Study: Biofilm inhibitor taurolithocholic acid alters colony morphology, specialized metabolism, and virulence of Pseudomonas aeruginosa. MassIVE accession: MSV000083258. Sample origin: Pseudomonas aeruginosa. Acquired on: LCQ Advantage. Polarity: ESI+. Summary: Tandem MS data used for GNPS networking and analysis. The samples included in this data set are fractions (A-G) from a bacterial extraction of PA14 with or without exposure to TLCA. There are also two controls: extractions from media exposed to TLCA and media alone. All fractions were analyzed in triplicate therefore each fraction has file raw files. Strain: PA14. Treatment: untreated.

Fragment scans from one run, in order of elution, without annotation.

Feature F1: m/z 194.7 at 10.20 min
161.5;999
176.3;456
179.6;275
180.3;209
162.6;151
133.1;104
178.8;98
118.8;96
166.9;67
148.8;58
152.7;54
195.0;46
160.4;42
150.7;30

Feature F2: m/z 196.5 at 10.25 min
163.6;999
181.3;392
178.6;248
179.5;144
182.5;85
168.9;76
106.8;70
109.1;60
122.5;51
138.8;37
135.9;33
164.8;22
133.6;20

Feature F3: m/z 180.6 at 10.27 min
162.7;999
148.3;577
180.9;256
122.8;217
152.9;210
94.7;115
104.5;115
163.9;110
87.5;101
124.9;45
166.3;40

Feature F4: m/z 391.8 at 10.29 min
148.9;999
278.7;906
166.7;399
260.4;184
279.6;121
166.1;70
149.8;63
277.9;53
259.5;50
261.2;31
167.7;29
112.7;29
180.2;22
165.5;20

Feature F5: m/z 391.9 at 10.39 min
149.0;999
278.7;889
166.7;386
260.4;288
279.8;120
149.9;58
165.7;48
112.6;38

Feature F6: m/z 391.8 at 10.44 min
148.9;999
278.6;683
166.7;426
260.5;240
259.8;147
261.4;45
112.7;38
149.7;35
279.7;26

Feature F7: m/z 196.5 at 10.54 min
163.6;999
181.4;618
178.6;193
179.7;183
162.9;101
162.3;96
164.5;62
160.7;45
138.7;36
94.9;34

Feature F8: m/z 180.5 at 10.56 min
162.7;999
102.2;148
135.0;135
122.5;80
94.7;75
168.8;66
147.3;51
165.4;49
152.4;43
154.6;26

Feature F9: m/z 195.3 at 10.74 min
180.3;999
176.9;239
162.7;212
138.7;150
132.7;141
161.6;140
88.8;134
85.0;114
166.6;111
186.6;109
106.8;66
97.1;43
192.5;27

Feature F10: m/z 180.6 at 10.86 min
162.7;999
148.7;387
134.7;275
180.9;248
122.6;172
104.8;127
168.7;110
166.6;42
108.8;37
147.7;34
105.8;33
118.7;31
138.7;22

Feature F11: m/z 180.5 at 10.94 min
162.7;999
161.5;246
174.4;165
156.6;139
122.9;122
180.7;119
92.8;119
109.8;119
104.6;112
138.0;91
120.7;80
166.4;68
168.6;53
165.6;42
150.6;29

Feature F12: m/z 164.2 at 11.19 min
131.6;999
149.6;814
133.6;684
150.6;681
119.6;601
132.6;549
106.8;364
116.8;169
88.7;167
117.7;129
120.8;73
146.5;48
162.6;34

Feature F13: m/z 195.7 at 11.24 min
163.6;999
195.8;212
181.6;198
111.8;123
160.5;103
177.5;102
180.8;92
176.6;81
162.1;75
166.6;72
121.0;53
192.6;50
106.6;40
158.8;33
123.0;21

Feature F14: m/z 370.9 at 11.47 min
354.8;999
362.0;276
351.7;141
258.7;141
353.0;82
146.7;63
334.5;40
239.9;34

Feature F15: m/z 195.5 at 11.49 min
180.3;999
162.6;665
163.5;549
195.8;532
181.4;481
166.7;388
134.8;352
193.5;277
176.9;174
159.9;122
178.8;103
138.7;93

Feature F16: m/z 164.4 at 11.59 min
132.8;999
150.3;440
133.5;335
149.6;328
131.7;164
146.4;142
117.5;92
148.3;53
89.6;45

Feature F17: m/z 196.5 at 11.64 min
163.6;999
181.4;381
178.1;360
196.5;213
182.4;179
119.7;172
164.8;170
56.9;145
168.3;107
82.7;91
174.6;66
180.4;51
168.9;35
179.2;34
160.6;32
107.6;24
111.8;23

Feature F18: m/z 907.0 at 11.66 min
428.8;999
358.3;372
429.7;365
460.6;296
298.5;290
354.7;184
887.5;172
341.1;147
342.1;115
382.8;114
359.7;92
342.8;82
284.5;65
502.6;54
355.9;53
888.9;40
358.9;38
386.5;36

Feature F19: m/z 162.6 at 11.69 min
106.8;999
144.8;566
116.7;514
130.9;435
88.8;384
148.4;329
118.5;313
104.7;283
129.6;232
88.1;174
143.7;158
84.7;109
45.8;105
100.6;96
115.7;85
134.4;47

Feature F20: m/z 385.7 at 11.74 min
341.8;999
340.6;188
252.8;120
243.2;109
302.5;101
181.6;89
296.9;64
366.6;56
301.8;51
295.6;27
373.5;20
284.7;20

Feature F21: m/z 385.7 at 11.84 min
341.7;999
340.5;142
325.8;107
284.9;57
377.0;43
376.0;40
339.2;34
181.5;32
359.5;25

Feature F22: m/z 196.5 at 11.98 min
163.6;999
181.3;437
194.0;147
123.0;107
160.8;61
164.7;61
136.9;58
151.3;53
178.9;43
133.1;40
115.7;39
168.7;23

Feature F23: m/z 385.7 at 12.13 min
341.9;999
341.3;412
301.0;151
368.0;140
366.9;98
327.5;95
285.7;95
322.3;83
368.7;81
284.7;69
280.5;47
215.7;41
270.6;33
311.6;32
373.4;32

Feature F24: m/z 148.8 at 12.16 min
148.8;999
116.6;540
134.6;216
120.8;167
72.5;109
115.7;85
130.4;48

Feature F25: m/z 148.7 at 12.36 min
116.6;999
149.0;492
134.6;142
120.9;89
129.9;64
101.7;43
78.7;41
130.7;35

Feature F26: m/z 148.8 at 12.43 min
148.9;999
116.6;793
134.5;434
130.5;321
132.4;295
92.9;200
102.3;87
72.9;86
147.2;66
120.9;34
101.6;24

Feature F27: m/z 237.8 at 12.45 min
219.8;999
205.9;958
238.1;39
176.8;25
219.0;24

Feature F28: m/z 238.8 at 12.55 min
162.8;999
205.9;841
219.9;818
206.9;172
220.8;160
116.7;84
212.6;44
126.9;39
152.8;33
238.9;28
202.5;25

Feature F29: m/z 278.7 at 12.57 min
204.4;999
148.9;610
222.7;136
166.7;56
198.2;56
260.8;54
199.1;37
266.5;33
213.8;30
200.9;28
180.5;28
221.5;28
225.3;25
158.6;23
278.7;22

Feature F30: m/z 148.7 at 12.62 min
148.7;999
116.5;977
130.8;429
120.9;325
106.6;128
134.6;101
104.9;98
78.7;97
134.0;97
92.9;79
68.8;68
72.9;63
115.4;50
133.0;36
